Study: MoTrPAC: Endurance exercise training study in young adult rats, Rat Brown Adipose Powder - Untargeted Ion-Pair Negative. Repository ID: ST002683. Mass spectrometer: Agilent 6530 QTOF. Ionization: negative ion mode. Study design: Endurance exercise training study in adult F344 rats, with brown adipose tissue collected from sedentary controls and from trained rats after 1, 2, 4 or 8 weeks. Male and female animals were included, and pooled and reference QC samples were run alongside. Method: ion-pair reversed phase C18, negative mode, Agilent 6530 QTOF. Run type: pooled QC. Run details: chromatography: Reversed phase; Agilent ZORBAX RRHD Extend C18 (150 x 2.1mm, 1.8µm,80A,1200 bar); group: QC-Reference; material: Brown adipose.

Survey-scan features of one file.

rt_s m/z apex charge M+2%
285 577.018 2.3e3 - -
285 582.014 2.3e3 - -
285 433.135 2.3e3 - -
285 586.040 2.2e3 - -
285 346.057 2.0e3 - -
285 518.151 2.0e3 - -
285 410.082 1.9e3 - -
285 691.099 1.9e3 - -
285 495.015 1.8e3 - -
285 577.920 1.8e3 - -
286 303.990 2.9e3 - -
286 482.992 2.4e3 - -
286 501.935 1.9e3 - -
286 506.036 1.9e3 - -
286 652.928 1.8e3 - -
287 554.967 1.9e3 - -
287 522.036 1.8e3 - -
288 103.920 2.6e3 - -
290 408.021 1.9e3 - -
292 436.961 1.9e3 - -
293 482.999 1.8e3 - -
294 244.014 2.8e3 - -
295 445.816 2.1e3 - -
297 623.885 1.9e3 - -
298 374.993 6.2e3 - -
298 518.955 1.9e3 - -
298 592.941 1.9e3 - -
298 483.892 1.9e3 - -
299 412.933 2.8e3 - -
299 370.922 2.1e3 - -
299 286.060 1.8e3 - -
300 528.906 2.3e3 - -
300 296.900 2.0e3 - -
301 574.949 3.3e3 - -
301 449.917 2.8e3 - -
301 482.983 2.0e3 - -
302 605.036 6.5e3 1 -
302 529.925 5.2e3 - -
302 428.026 4.1e3 - -
302 511.951 3.8e3 - -
302 492.946 2.6e3 - -
302 558.963 2.5e3 - -
302 352.948 2.2e3 - -
302 534.924 2.1e3 - -
302 607.902 2.0e3 - -
303 569.103 4.3e3 - -
303 498.984 4.0e3 - -
303 422.997 3.7e3 - -
303 289.883 3.3e3 - -
303 523.907 2.0e3 - -
303 571.909 1.9e3 - -
304 347.946 5.5e3 - -
304 429.949 5.2e3 - -
304 516.955 3.8e3 - -
304 576.940 3.1e3 - -
305 410.939 3.2e3 - -
305 510.933 1.9e3 - -
306 631.953 2.2e3 1 51
306 489.909 1.9e3 - -
306 371.887 1.9e3 - -
307 207.967 2.1e3 - -
307 471.937 1.9e3 - -
309 118.925 5.0e3 - -
310 598.957 2.5e3 1 -
310 610.910 2.1e3 - -
310 536.920 1.8e3 - -
311 499.974 2.2e3 - -
311 450.920 1.9e3 - -
311 235.978 1.9e3 - -
312 447.062 6.7e3 1 18
312 367.915 3.8e3 - -
312 546.987 2.8e3 1 -
312 545.028 2.4e3 1 -
312 331.981 2.4e3 - -
313 427.081 6.1e3 - -
313 463.023 5.0e3 1 -
313 469.043 3.0e3 - -
313 305.023 2.1e3 - -
314 525.004 4.7e3 1 -
314 340.994 3.5e3 - -
314 428.082 3.0e3 - -
316 274.104 4.2e3 - -
317 482.985 2.0e3 - -
318 507.927 2.2e3 - -
319 195.052 2.4e3 - -
320 491.965 2.8e3 - -
320 373.991 2.8e3 - -
320 580.986 2.4e3 - -
320 534.928 2.0e3 - -
320 307.931 2.0e3 - -
320 407.906 1.8e3 - -
320 565.892 1.8e3 - -
321 455.995 3.7e3 - -
321 416.980 3.6e3 - -
321 434.951 3.5e3 - -
321 353.963 3.1e3 - -
321 334.977 2.6e3 - -
321 400.979 2.5e3 - -
321 176.988 2.3e3 - -
321 467.035 2.2e3 - -
